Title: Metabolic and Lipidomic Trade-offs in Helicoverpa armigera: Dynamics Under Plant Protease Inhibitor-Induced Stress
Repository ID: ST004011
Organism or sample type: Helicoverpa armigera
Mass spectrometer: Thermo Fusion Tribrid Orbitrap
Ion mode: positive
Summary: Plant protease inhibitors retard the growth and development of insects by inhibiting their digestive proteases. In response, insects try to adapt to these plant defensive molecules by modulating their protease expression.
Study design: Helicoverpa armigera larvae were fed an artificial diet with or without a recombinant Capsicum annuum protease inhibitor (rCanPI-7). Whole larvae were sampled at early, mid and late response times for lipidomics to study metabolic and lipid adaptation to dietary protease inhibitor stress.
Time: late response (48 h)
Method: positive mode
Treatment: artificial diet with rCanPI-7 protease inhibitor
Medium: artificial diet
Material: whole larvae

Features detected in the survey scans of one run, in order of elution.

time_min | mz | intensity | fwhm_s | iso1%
1.27 | 619.2841 | 3.7e5 | 11 | 35
1.27 | 359.2556 | 2.4e5 | 11 | 25
1.27 | 601.2736 | 2.3e5 | 13 | 32
1.27 | 449.2957 | 2.1e5 | 23 | 20
1.27 | 513.3978 | 1.9e5 | 9 | 25
1.27 | 576.3237 | 1.2e5 | 9 | -
1.27 | 518.2823 | 1.1e5 | 11 | -
1.27 | 876.5189 | 1.1e5 | 41 | -
1.27 | 300.2875 | 1.0e5 | 13 | -
1.27 | 879.5371 | 9.6e4 | 31 | 52
1.27 | 580.3679 | 8.7e4 | 11 | -
1.27 | 344.2409 | 8.3e4 | 13 | -
1.27 | 513.3001 | 7.4e4 | 9 | -
1.27 | 461.3081 | 7.4e4 | 9 | -
1.27 | 470.3560 | 7.1e4 | 9 | -
1.27 | 721.4007 | 6.4e4 | 7 | -
1.27 | 529.2740 | 6.1e4 | 9 | -
1.27 | 530.2845 | 5.7e4 | 13 | -
1.27 | 373.1726 | 4.7e4 | 18 | -
1.27 | 786.5967 | 4.4e4 | 22 | -
1.27 | 349.1962 | 4.3e4 | 7 | -
1.30 | 577.2737 | 9.5e5 | 13 | 36
1.30 | 544.2637 | 7.2e5 | 13 | 27
1.30 | 408.2718 | 6.1e5 | 11 | -
1.30 | 330.2616 | 4.9e5 | 22 | 19
1.30 | 617.2660 | 3.7e5 | 14 | 32
1.30 | 409.3034 | 2.8e5 | 13 | -
1.30 | 663.2866 | 1.9e5 | 24 | 35
1.30 | 469.2619 | 1.7e5 | 14 | 30
1.30 | 332.3136 | 1.5e5 | 11 | -
1.30 | 478.3344 | 1.5e5 | 13 | 23
1.30 | 424.2432 | 1.5e5 | 13 | -
1.30 | 312.2512 | 1.3e5 | 11 | -
1.30 | 485.2356 | 1.2e5 | 13 | -
1.30 | 647.4456 | 1.2e5 | 11 | 41
1.30 | 360.3084 | 1.1e5 | 20 | -
1.30 | 407.2770 | 1.1e5 | 18 | -
1.30 | 301.1739 | 1.1e5 | 7 | -
1.30 | 263.2352 | 9.8e4 | 29 | -
1.30 | 483.2899 | 9.7e4 | 13 | -
